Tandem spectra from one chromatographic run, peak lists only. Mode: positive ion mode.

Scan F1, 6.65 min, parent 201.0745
{"mz_values": [140.033, 145.101, 148.119, 150.044, 157.037, 168.046, 169.054, 172.058, 173.097, 176.977, 177.980, 178.059, 181.987, 184.089, 185.141, 187.064, 189.058, 189.775, 190.067, 192.988, 199.072, 201.071],
 "intensity_values": [7, 3, 3, 4, 4, 4, 14, 5, 5, 5, 4, 100, 3, 3, 4, 48, 7, 5, 6, 4, 4, 17]}

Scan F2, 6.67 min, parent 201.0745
{"mz_values": [124.017, 140.034, 148.024, 148.964, 161.040, 166.075, 167.088, 169.053, 175.148, 176.968, 177.046, 177.835, 178.059, 181.021, 186.055, 187.064, 190.062, 191.064, 194.979, 199.027, 199.070, 201.074],
 "intensity_values": [6, 7, 4, 4, 5, 8, 5, 41, 4, 8, 6, 4, 100, 5, 5, 59, 4, 5, 5, 6, 4, 34]}

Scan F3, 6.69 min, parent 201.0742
{"mz_values": [81.071, 95.087, 117.079, 123.156, 128.948, 138.032, 140.031, 151.040, 153.034, 160.963, 165.062, 169.052, 176.980, 178.059, 178.226, 181.066, 185.055, 186.072, 187.064, 190.066, 192.073, 201.073],
 "intensity_values": [4, 4, 4, 4, 6, 5, 5, 6, 8, 5, 5, 4, 7, 100, 5, 6, 4, 5, 47, 9, 12, 40]}

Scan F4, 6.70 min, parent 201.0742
{"mz_values": [103.049, 107.083, 121.092, 123.028, 128.954, 154.916, 159.119, 167.091, 176.042, 176.980, 178.057, 178.163, 179.055, 181.069, 183.036, 187.064, 189.059, 189.785, 190.067, 193.077, 197.062, 201.073],
 "intensity_values": [13, 10, 6, 7, 7, 12, 9, 6, 7, 18, 100, 6, 10, 8, 7, 82, 7, 11, 17, 6, 6, 54]}

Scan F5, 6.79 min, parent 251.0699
{"mz_values": [81.070, 95.084, 105.032, 109.098, 113.096, 127.073, 149.096, 165.128, 190.069, 195.066, 200.947, 204.082, 215.177, 218.065, 224.964, 226.965, 229.986, 233.078, 234.187, 234.948, 235.093, 251.070],
 "intensity_values": [34, 13, 21, 14, 18, 30, 24, 17, 15, 25, 18, 15, 15, 16, 16, 14, 15, 14, 15, 21, 15, 100]}

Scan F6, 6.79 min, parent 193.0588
{"mz_values": [115.057, 129.069, 134.022, 141.065, 142.050, 146.036, 152.026, 155.066, 158.092, 161.035, 162.979, 167.791, 169.059, 170.042, 172.012, 178.061, 179.047, 181.100, 182.053, 185.065, 191.104, 193.057],
 "intensity_values": [6, 8, 7, 6, 9, 13, 9, 7, 10, 30, 7, 9, 12, 100, 6, 36, 40, 36, 9, 18, 6, 17]}

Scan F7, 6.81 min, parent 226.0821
{"mz_values": [119.050, 131.050, 147.044, 159.045, 159.086, 165.073, 167.078, 171.042, 173.060, 173.098, 175.041, 179.962, 184.966, 185.064, 186.073, 187.040, 189.060, 193.104, 201.096, 211.074, 213.058, 214.063],
 "intensity_values": [24, 24, 30, 31, 13, 14, 13, 18, 30, 20, 100, 12, 16, 15, 28, 89, 13, 12, 16, 16, 38, 52]}

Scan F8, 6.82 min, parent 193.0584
{"mz_values": [126.053, 126.984, 134.062, 140.032, 142.052, 149.041, 152.033, 154.091, 155.037, 161.037, 161.088, 162.006, 167.093, 170.042, 172.090, 173.041, 175.102, 177.103, 178.056, 179.048, 181.102, 193.058],
 "intensity_values": [23, 23, 21, 17, 19, 29, 86, 26, 23, 79, 21, 17, 25, 64, 45, 20, 25, 16, 18, 52, 38, 100]}

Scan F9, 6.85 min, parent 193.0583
{"mz_values": [128.951, 129.071, 130.999, 133.041, 134.024, 135.040, 139.054, 141.070, 148.981, 152.029, 155.088, 161.037, 163.053, 170.042, 172.025, 178.058, 179.050, 181.105, 184.043, 185.066, 189.066, 193.060],
 "intensity_values": [9, 10, 12, 27, 15, 7, 9, 11, 13, 11, 10, 100, 7, 60, 23, 10, 34, 13, 20, 8, 9, 25]}

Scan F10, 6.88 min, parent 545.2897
{"mz_values": [81.031, 97.028, 105.070, 155.070, 163.150, 173.023, 184.072, 189.054, 243.173, 251.068, 258.073, 259.102, 287.236, 291.199, 303.261, 317.163, 317.211, 318.215, 490.505, 508.010, 542.329, 543.326],
 "intensity_values": [27, 11, 4, 8, 6, 5, 24, 5, 30, 4, 6, 4, 4, 4, 4, 6, 100, 30, 7, 4, 7, 4]}

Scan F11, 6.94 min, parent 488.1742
{"mz_values": [131.048, 175.040, 189.057, 190.059, 201.055, 203.070, 229.086, 243.106, 244.061, 245.066, 251.073, 253.089, 255.104, 259.097, 265.086, 269.120, 272.057, 273.061, 297.150, 471.181, 472.186, 488.172],
 "intensity_values": [8, 9, 51, 7, 5, 7, 13, 5, 44, 11, 5, 8, 5, 12, 16, 13, 83, 13, 5, 90, 20, 100]}

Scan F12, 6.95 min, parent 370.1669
{"mz_values": [133.026, 134.061, 135.067, 152.076, 161.023, 161.096, 169.078, 175.038, 211.057, 218.120, 219.101, 251.187, 255.302, 268.080, 287.122, 297.063, 312.085, 314.105, 331.053, 347.173, 349.047, 370.163],
 "intensity_values": [10, 94, 19, 26, 12, 14, 10, 10, 10, 64, 10, 14, 10, 11, 15, 14, 11, 27, 11, 11, 12, 100]}

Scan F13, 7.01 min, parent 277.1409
{"mz_values": [93.071, 131.005, 156.032, 167.027, 177.006, 196.112, 217.047, 229.019, 229.995, 234.951, 250.093, 253.924, 255.032, 255.065, 256.069, 263.064, 264.075, 266.070, 273.081, 274.064, 275.076, 277.140],
 "intensity_values": [6, 5, 5, 8, 6, 12, 5, 4, 7, 6, 5, 6, 5, 4, 4, 5, 49, 15, 15, 7, 17, 100]}

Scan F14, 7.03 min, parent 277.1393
{"mz_values": [95.086, 107.085, 121.105, 131.001, 149.017, 152.952, 156.037, 191.022, 211.072, 213.927, 229.997, 233.088, 234.953, 252.963, 255.072, 264.077, 265.098, 266.069, 273.079, 274.089, 275.069, 277.138],
 "intensity_values": [8, 6, 4, 11, 5, 5, 16, 5, 5, 6, 5, 5, 11, 6, 5, 37, 5, 11, 13, 6, 7, 100]}

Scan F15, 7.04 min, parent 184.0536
{"mz_values": [84.956, 93.993, 97.970, 98.966, 110.995, 131.054, 135.989, 141.039, 143.026, 152.032, 153.073, 156.092, 156.978, 159.973, 161.040, 162.007, 169.055, 170.044, 179.048, 182.053],
 "intensity_values": [14, 12, 7, 8, 9, 10, 9, 8, 9, 43, 7, 10, 7, 18, 83, 8, 16, 100, 58, 27]}

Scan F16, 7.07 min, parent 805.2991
{"mz_values": [251.071, 265.085, 266.089, 493.164, 494.168, 495.167],
 "intensity_values": [4, 10, 3, 100, 31, 5]}

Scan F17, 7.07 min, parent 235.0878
{"mz_values": [126.052, 129.072, 134.108, 154.075, 166.080, 166.162, 169.068, 171.960, 174.999, 175.036, 184.039, 194.059, 195.770, 196.049, 203.067, 205.007, 211.075, 212.060, 215.077, 226.080, 228.983, 235.089],
 "intensity_values": [9, 9, 10, 18, 8, 11, 9, 11, 9, 100, 69, 22, 12, 8, 63, 12, 8, 10, 17, 13, 8, 35]}

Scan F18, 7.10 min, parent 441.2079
{"mz_values": [107.090, 131.050, 145.064, 159.082, 170.083, 185.095, 187.035, 189.054, 190.056, 203.070, 223.108, 229.084, 239.148, 265.165, 267.101, 283.142, 297.149, 309.150, 310.149, 319.100, 333.115, 441.206],
 "intensity_values": [10, 16, 24, 26, 10, 11, 8, 36, 11, 29, 8, 24, 7, 8, 13, 18, 12, 57, 9, 21, 11, 100]}

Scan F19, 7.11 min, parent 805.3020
{"mz_values": [140.067, 227.032, 229.090, 251.072, 257.176, 265.085, 266.091, 338.120, 352.786, 404.963, 407.267, 447.005, 456.165, 461.203, 493.164, 494.037, 494.167, 495.174, 527.791, 531.930, 594.517, 727.213],
 "intensity_values": [4, 5, 5, 12, 6, 33, 6, 4, 4, 4, 4, 4, 4, 4, 100, 4, 27, 9, 4, 4, 4, 4]}

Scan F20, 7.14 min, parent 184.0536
{"mz_values": [97.991, 106.020, 117.975, 125.985, 143.027, 152.035, 155.966, 156.143, 157.068, 157.102, 159.965, 161.036, 161.970, 169.053, 170.041, 175.027, 177.988, 179.048, 180.024, 181.033, 182.053, 184.056],
 "intensity_values": [10, 21, 12, 11, 17, 51, 13, 11, 14, 20, 17, 100, 19, 31, 89, 12, 26, 87, 24, 17, 20, 22]}

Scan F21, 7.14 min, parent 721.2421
{"mz_values": [189.056, 251.066, 265.086, 266.094, 370.131, 395.415, 490.150, 491.144, 493.024, 493.077, 493.163, 494.167, 495.182, 605.278],
 "intensity_values": [2, 7, 11, 5, 2, 2, 7, 3, 2, 2, 100, 36, 5, 3]}

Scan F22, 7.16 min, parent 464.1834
{"mz_values": [159.113, 193.026, 210.002, 222.089, 223.093, 229.088, 240.104, 259.105, 265.084, 266.089, 282.893, 283.097, 301.803, 306.112, 323.067, 368.842, 409.675, 417.046, 418.053, 429.116, 443.194, 464.183],
 "intensity_values": [3, 2, 2, 12, 4, 4, 2, 2, 100, 14, 2, 3, 2, 2, 3, 2, 2, 3, 3, 2, 2, 97]}

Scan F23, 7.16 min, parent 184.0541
{"mz_values": [97.968, 113.966, 124.040, 128.060, 133.043, 134.021, 142.052, 143.123, 147.018, 152.032, 153.064, 156.048, 159.967, 160.074, 161.036, 161.976, 165.064, 166.974, 170.040, 173.046, 179.045, 182.051],
 "intensity_values": [8, 11, 8, 12, 9, 12, 6, 9, 6, 12, 9, 8, 8, 11, 54, 10, 9, 7, 100, 18, 9, 22]}

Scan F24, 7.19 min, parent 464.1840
{"mz_values": [159.127, 187.112, 189.054, 201.111, 222.089, 228.066, 230.054, 265.086, 266.091, 288.095, 289.166, 303.185, 310.967, 323.060, 333.975, 340.150, 382.106, 387.982, 403.242, 417.058, 440.078, 464.185],
 "intensity_values": [3, 3, 5, 4, 8, 3, 2, 95, 9, 3, 2, 2, 2, 3, 2, 2, 3, 3, 3, 4, 5, 100]}

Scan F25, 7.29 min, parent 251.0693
{"mz_values": [156.026, 159.035, 168.050, 188.042, 196.075, 202.833, 205.083, 214.097, 217.087, 219.084, 227.025, 233.162, 234.950, 251.072],
 "intensity_values": [11, 11, 14, 8, 25, 10, 37, 14, 8, 12, 13, 8, 9, 100]}

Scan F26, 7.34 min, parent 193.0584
{"mz_values": [125.017, 128.065, 134.993, 143.029, 148.883, 152.032, 152.083, 157.030, 157.062, 157.174, 159.862, 160.184, 160.825, 161.035, 169.052, 170.042, 172.091, 179.054, 187.049, 191.083, 193.057],
 "intensity_values": [22, 16, 9, 42, 12, 17, 14, 6, 12, 10, 7, 9, 12, 43, 11, 100, 14, 13, 19, 16, 13]}

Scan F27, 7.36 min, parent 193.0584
{"mz_values": [107.088, 108.923, 128.943, 139.020, 147.004, 149.086, 154.974, 155.095, 163.052, 170.044, 178.056, 179.045, 181.036, 181.071, 183.083, 193.056],
 "intensity_values": [18, 8, 11, 12, 14, 9, 13, 7, 13, 100, 25, 29, 19, 12, 13, 36]}

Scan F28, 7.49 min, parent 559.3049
{"mz_values": [81.030, 111.042, 119.089, 137.125, 147.114, 161.135, 162.134, 163.150, 181.044, 203.037, 203.065, 203.181, 229.085, 243.174, 244.175, 251.071, 261.182, 331.227, 332.228, 346.053, 391.081, 547.018],
 "intensity_values": [13, 14, 3, 3, 3, 3, 3, 6, 2, 3, 3, 3, 3, 42, 5, 6, 3, 100, 21, 2, 3, 4]}

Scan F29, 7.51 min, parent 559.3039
{"mz_values": [81.031, 111.042, 131.079, 161.135, 169.083, 177.057, 203.033, 203.180, 243.173, 247.102, 251.181, 252.089, 320.014, 331.225, 332.226, 339.084, 371.801, 429.237, 494.763, 496.874, 516.489, 517.882],
 "intensity_values": [13, 13, 4, 7, 7, 5, 5, 4, 23, 4, 4, 3, 3, 100, 8, 4, 4, 3, 4, 4, 3, 3]}

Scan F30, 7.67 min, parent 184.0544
{"mz_values": [84.961, 85.067, 117.979, 128.942, 131.082, 133.043, 141.957, 142.978, 144.982, 152.032, 153.998, 155.086, 159.967, 161.036, 163.001, 169.067, 170.042, 170.206, 173.046, 179.047, 182.054, 182.081],
 "intensity_values": [16, 24, 18, 13, 15, 50, 11, 25, 22, 46, 11, 27, 21, 76, 15, 16, 96, 22, 48, 100, 46, 12]}

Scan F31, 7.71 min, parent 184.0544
{"mz_values": [84.959, 90.945, 97.989, 98.979, 124.079, 131.975, 133.040, 133.980, 141.959, 147.092, 152.035, 155.089, 161.038, 168.079, 169.065, 170.043, 171.043, 172.156, 174.983, 179.051, 182.057, 184.057],
 "intensity_values": [11, 13, 15, 12, 12, 14, 17, 16, 12, 14, 29, 12, 80, 13, 12, 100, 19, 13, 15, 43, 18, 36]}

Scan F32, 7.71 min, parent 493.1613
{"mz_values": [96.094, 189.052, 229.086, 251.070, 259.097, 265.084, 266.091, 267.101, 269.075, 278.138, 285.047, 370.167, 376.094, 376.127, 377.103, 385.125, 386.111, 411.860, 443.304, 476.228, 491.145, 493.160],
 "intensity_values": [13, 10, 10, 42, 9, 100, 10, 38, 10, 8, 9, 11, 23, 15, 13, 10, 21, 8, 10, 9, 17, 94]}

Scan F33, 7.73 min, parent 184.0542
{"mz_values": [84.962, 113.968, 115.025, 133.047, 133.981, 137.095, 141.963, 142.048, 143.995, 147.039, 151.986, 156.942, 159.955, 159.974, 161.037, 170.044, 170.966, 175.045, 179.049, 181.090, 182.050, 184.057],
 "intensity_values": [10, 13, 12, 10, 12, 10, 8, 8, 19, 10, 10, 6, 6, 20, 34, 100, 9, 12, 15, 9, 8, 24]}

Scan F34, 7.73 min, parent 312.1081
{"mz_values": [74.939, 149.108, 177.013, 191.112, 203.036, 215.036, 227.108, 228.085, 230.092, 242.059, 244.138, 257.085, 259.088, 262.120, 271.093, 271.151, 276.083, 278.924, 279.069, 287.892, 288.073, 300.081],
 "intensity_values": [18, 20, 22, 17, 19, 20, 17, 23, 23, 32, 18, 100, 26, 17, 94, 20, 20, 24, 57, 17, 20, 19]}

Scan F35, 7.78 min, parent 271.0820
{"mz_values": [134.830, 153.071, 159.042, 165.071, 168.047, 177.049, 181.070, 183.089, 189.055, 190.033, 210.066, 225.087, 238.036, 242.061, 249.063, 251.068, 255.046, 256.053, 261.060, 262.077, 262.274, 271.082],
 "intensity_values": [4, 3, 5, 4, 8, 4, 5, 4, 3, 3, 3, 5, 3, 3, 6, 4, 3, 3, 3, 36, 3, 100]}

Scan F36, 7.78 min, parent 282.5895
{"mz_values": [165.070, 168.052, 177.050, 183.081, 189.058, 210.067, 262.078, 263.075, 271.082, 272.083, 273.076, 280.086, 281.087],
 "intensity_values": [2, 3, 2, 2, 3, 5, 27, 2, 100, 7, 3, 31, 2]}

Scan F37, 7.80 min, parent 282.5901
{"mz_values": [159.040, 177.052, 189.055, 210.069, 225.093, 262.077, 271.082, 272.082, 280.087],
 "intensity_values": [3, 2, 4, 3, 2, 19, 100, 4, 31]}

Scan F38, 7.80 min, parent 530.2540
{"mz_values": [131.050, 159.045, 187.041, 189.056, 190.060, 203.072, 204.076, 217.086, 229.087, 255.102, 267.105, 269.122, 283.132, 284.138, 309.148, 363.090, 377.102, 391.111, 485.196, 486.199, 487.199, 530.255],
 "intensity_values": [14, 2, 2, 100, 7, 27, 2, 3, 5, 12, 3, 6, 25, 4, 7, 8, 11, 3, 97, 34, 4, 11]}

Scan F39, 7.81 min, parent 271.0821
{"mz_values": [155.082, 159.039, 165.066, 167.084, 168.045, 176.040, 177.045, 189.059, 195.043, 210.071, 225.091, 229.052, 232.036, 235.935, 250.049, 254.242, 261.759, 262.078, 262.202, 263.091, 267.021, 271.082],
 "intensity_values": [3, 5, 3, 5, 5, 4, 8, 4, 4, 6, 6, 4, 5, 3, 3, 6, 4, 18, 4, 5, 3, 100]}

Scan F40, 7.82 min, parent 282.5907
{"mz_values": [155.087, 159.044, 165.065, 168.045, 177.053, 182.076, 183.079, 189.056, 197.099, 210.071, 211.076, 225.093, 243.046, 243.103, 262.077, 263.086, 271.083, 272.086, 280.087, 281.080],
 "intensity_values": [3, 5, 2, 4, 2, 2, 2, 5, 2, 8, 7, 6, 3, 2, 44, 3, 100, 12, 34, 2]}

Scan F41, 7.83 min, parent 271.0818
{"mz_values": [168.048, 168.183, 181.072, 182.076, 186.048, 187.055, 199.056, 210.069, 216.978, 225.095, 229.052, 234.996, 243.054, 251.070, 255.031, 259.121, 260.931, 262.077, 263.036, 265.217, 269.269, 271.085],
 "intensity_values": [17, 7, 6, 11, 10, 6, 6, 8, 7, 19, 6, 7, 6, 8, 8, 7, 6, 51, 7, 6, 7, 100]}

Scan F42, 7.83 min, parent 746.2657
{"mz_values": [211.077, 262.077, 263.078, 271.082, 280.088, 289.091, 383.126, 383.777, 384.122, 392.130, 393.132, 504.171, 504.672, 505.174, 505.676, 506.181, 507.177, 508.179, 513.683, 525.184, 746.266],
 "intensity_values": [2, 40, 3, 45, 32, 4, 27, 2, 5, 25, 3, 100, 59, 17, 9, 3, 14, 3, 4, 2, 64]}

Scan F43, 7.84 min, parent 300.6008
{"mz_values": [80.028, 159.043, 165.069, 181.061, 182.068, 189.057, 197.100, 201.060, 210.068, 225.095, 226.099, 231.103, 243.108, 262.077, 262.260, 271.083, 280.089, 283.276, 287.063, 289.092, 290.101, 298.095],
 "intensity_values": [3, 4, 5, 4, 4, 4, 3, 3, 6, 7, 4, 3, 4, 45, 3, 60, 65, 4, 3, 100, 6, 5]}

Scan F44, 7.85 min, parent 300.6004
{"mz_values": [159.043, 161.135, 165.073, 166.082, 168.055, 177.050, 187.042, 189.054, 210.069, 262.075, 263.996, 271.040, 271.087, 275.066, 280.086, 281.089, 281.251, 284.741, 287.090, 289.092, 298.099, 298.916],
 "intensity_values": [4, 5, 4, 3, 5, 8, 3, 4, 3, 37, 3, 4, 38, 3, 58, 6, 3, 6, 8, 100, 5, 4]}

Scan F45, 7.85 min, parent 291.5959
{"mz_values": [150.037, 193.842, 210.070, 211.075, 225.092, 229.081, 230.093, 251.049, 251.074, 262.082, 262.807, 266.791, 268.068, 269.078, 270.947, 271.081, 272.077, 273.038, 280.090, 281.083, 289.092, 290.082],
 "intensity_values": [9, 7, 12, 14, 17, 8, 8, 21, 23, 28, 8, 9, 11, 16, 13, 46, 9, 8, 41, 23, 100, 15]}

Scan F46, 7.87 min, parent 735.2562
{"mz_values": [265.085, 266.090, 504.168, 504.676, 507.179, 508.182, 509.184],
 "intensity_values": [17, 2, 5, 3, 100, 27, 4]}

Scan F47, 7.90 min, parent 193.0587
{"mz_values": [142.048, 143.974, 144.050, 150.077, 152.031, 161.031, 161.085, 165.124, 167.073, 169.077, 170.045, 170.962, 172.030, 172.182, 175.091, 177.043, 181.018, 184.053, 185.061, 187.066, 193.058],
 "intensity_values": [39, 11, 8, 14, 20, 34, 18, 16, 9, 16, 85, 17, 17, 10, 15, 12, 16, 19, 45, 12, 100]}

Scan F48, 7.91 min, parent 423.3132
{"mz_values": [105.072, 119.082, 123.057, 128.063, 149.133, 161.135, 162.139, 189.055, 201.055, 201.093, 201.150, 201.173, 219.174, 245.115, 257.158, 371.210, 379.067, 399.112, 403.233, 405.245, 421.268, 423.307],
 "intensity_values": [9, 7, 9, 10, 8, 100, 8, 17, 9, 13, 7, 8, 18, 7, 25, 10, 9, 7, 7, 7, 11, 19]}

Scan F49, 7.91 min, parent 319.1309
{"mz_values": [85.100, 98.982, 133.100, 141.069, 182.046, 205.054, 239.885, 248.119, 274.095, 277.165, 283.913, 286.780, 295.839, 297.184, 297.673, 298.086, 298.134, 307.090, 314.886, 315.100, 315.896, 319.129],
 "intensity_values": [9, 18, 9, 8, 8, 10, 8, 11, 20, 11, 12, 10, 11, 10, 16, 14, 11, 11, 9, 9, 9, 100]}

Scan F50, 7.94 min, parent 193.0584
{"mz_values": [137.133, 147.048, 152.081, 154.090, 156.029, 161.038, 161.902, 169.971, 170.011, 170.039, 170.201, 172.002, 175.040, 179.042, 184.052, 190.067, 191.060, 193.061],
 "intensity_values": [21, 23, 18, 23, 15, 55, 25, 19, 20, 81, 29, 25, 17, 34, 25, 27, 11, 100]}

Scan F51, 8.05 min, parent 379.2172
{"mz_values": [95.088, 98.961, 159.036, 173.065, 175.147, 177.046, 195.054, 203.182, 235.089, 249.056, 258.969, 279.113, 281.154, 295.118, 313.145, 319.134, 321.073, 336.111, 336.143, 337.146, 361.223, 379.215],
 "intensity_values": [8, 6, 8, 9, 20, 31, 19, 9, 9, 7, 9, 6, 8, 7, 46, 9, 8, 7, 10, 9, 12, 100]}

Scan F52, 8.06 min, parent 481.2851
{"mz_values": [131.053, 148.999, 159.035, 163.152, 177.042, 183.045, 195.057, 203.180, 215.040, 233.049, 259.095, 277.067, 319.140, 337.217, 337.274, 338.279, 345.234, 377.174, 379.219, 380.231, 417.172, 481.280],
 "intensity_values": [7, 18, 7, 15, 13, 10, 15, 13, 8, 8, 10, 11, 12, 7, 100, 37, 14, 8, 29, 11, 8, 9]}

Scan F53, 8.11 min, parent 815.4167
{"mz_values": [203.183, 251.071, 265.085, 493.104, 493.162, 494.167, 495.168],
 "intensity_values": [4, 4, 14, 4, 100, 26, 5]}

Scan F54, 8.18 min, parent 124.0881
{"mz_values": [82.983, 107.059, 124.088],
 "intensity_values": [10, 8, 100]}

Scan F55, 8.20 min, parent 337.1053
{"mz_values": [107.083, 117.074, 161.136, 163.151, 177.045, 187.039, 199.068, 233.074, 260.111, 275.949, 280.137, 289.144, 294.688, 303.686, 306.202, 306.693, 308.906, 315.091, 315.694, 328.123, 333.062, 337.103],
 "intensity_values": [12, 9, 15, 28, 7, 7, 7, 7, 12, 7, 7, 8, 14, 8, 11, 7, 7, 8, 7, 9, 7, 100]}

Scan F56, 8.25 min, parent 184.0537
{"mz_values": [101.069, 113.962, 117.980, 131.073, 141.961, 143.998, 149.954, 150.032, 155.047, 156.055, 159.974, 160.045, 161.038, 165.028, 170.044, 172.970, 173.045, 179.051, 179.080, 179.988, 180.956, 182.052],
 "intensity_values": [18, 18, 69, 24, 57, 19, 23, 18, 23, 17, 24, 43, 44, 22, 69, 21, 33, 42, 19, 18, 18, 100]}

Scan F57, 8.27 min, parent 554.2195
{"mz_values": [179.088, 183.083, 254.051, 267.059, 280.057, 282.070, 291.092, 292.097, 295.088, 296.088, 308.054, 310.109, 311.110, 324.084, 338.102, 339.108, 340.108, 506.164, 524.200, 536.215, 537.212, 554.219],
 "intensity_values": [1, 2, 1, 2, 1, 1, 1, 2, 1, 3, 3, 16, 6, 1, 16, 3, 2, 1, 1, 5, 3, 100]}

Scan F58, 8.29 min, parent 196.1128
{"mz_values": [102.919, 121.101, 143.028, 147.039, 153.036, 155.089, 161.035, 170.045, 173.049, 174.969, 177.085, 178.185, 179.048, 182.052, 183.081, 184.058, 184.078, 184.233, 192.057, 192.983, 193.058, 196.114],
 "intensity_values": [13, 11, 13, 14, 13, 19, 89, 93, 21, 15, 12, 13, 37, 38, 13, 15, 16, 22, 14, 20, 100, 29]}

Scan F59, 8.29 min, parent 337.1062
{"mz_values": [121.109, 173.068, 195.057, 200.035, 201.163, 203.175, 221.193, 228.142, 234.153, 247.100, 247.996, 252.169, 262.108, 265.153, 269.076, 288.251, 304.143, 306.198, 310.129, 324.105, 335.106, 337.109],
 "intensity_values": [10, 7, 17, 9, 7, 13, 7, 7, 8, 7, 6, 7, 8, 6, 8, 8, 13, 8, 8, 12, 6, 100]}

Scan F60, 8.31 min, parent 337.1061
{"mz_values": [110.100, 136.018, 142.043, 159.032, 159.117, 177.042, 189.048, 203.180, 229.082, 230.922, 244.116, 283.091, 287.077, 303.054, 306.102, 306.884, 308.911, 315.115, 322.086, 327.918, 328.160, 337.107],
 "intensity_values": [12, 14, 14, 28, 22, 18, 10, 20, 11, 15, 11, 14, 19, 10, 11, 10, 11, 25, 11, 15, 12, 100]}

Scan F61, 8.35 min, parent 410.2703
{"mz_values": [86.025, 107.050, 119.082, 121.027, 164.070, 165.076, 179.933, 180.067, 181.074, 248.135, 266.062, 317.337, 324.156, 342.209, 349.143, 367.165, 377.660, 388.893, 393.165, 396.674, 405.126, 410.273],
 "intensity_values": [3, 6, 3, 18, 11, 3, 3, 71, 5, 7, 2, 2, 3, 3, 6, 5, 3, 3, 3, 3, 5, 100]}

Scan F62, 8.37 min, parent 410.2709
{"mz_values": [105.068, 121.028, 147.964, 161.106, 161.135, 162.049, 163.057, 164.071, 165.073, 180.067, 181.071, 187.044, 306.102, 308.908, 310.912, 329.208, 342.203, 372.127, 380.211, 398.681, 405.133, 410.269],
 "intensity_values": [3, 16, 3, 3, 4, 4, 4, 13, 4, 65, 6, 3, 4, 3, 4, 4, 8, 3, 3, 3, 5, 100]}

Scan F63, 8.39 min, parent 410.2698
{"mz_values": [121.029, 133.085, 163.152, 164.071, 179.100, 180.065, 229.014, 229.086, 239.070, 261.180, 287.325, 303.060, 329.202, 347.863, 369.112, 386.956, 387.109, 388.885, 405.064, 405.121, 406.325, 410.273],
 "intensity_values": [20, 13, 19, 28, 15, 77, 13, 19, 13, 15, 12, 15, 28, 14, 26, 12, 14, 12, 14, 31, 20, 100]}

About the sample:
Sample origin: Citrus sinensis
Acquired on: maXis 4G
Preparation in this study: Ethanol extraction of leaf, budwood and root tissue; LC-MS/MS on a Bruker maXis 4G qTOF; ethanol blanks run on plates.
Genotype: rootstock Sour Orange
Health: Survivor
Material: Roots
Extract: ethanol
Strain: Parson Brown scion
Setting: orchard grove
Disease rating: 1.5
Project: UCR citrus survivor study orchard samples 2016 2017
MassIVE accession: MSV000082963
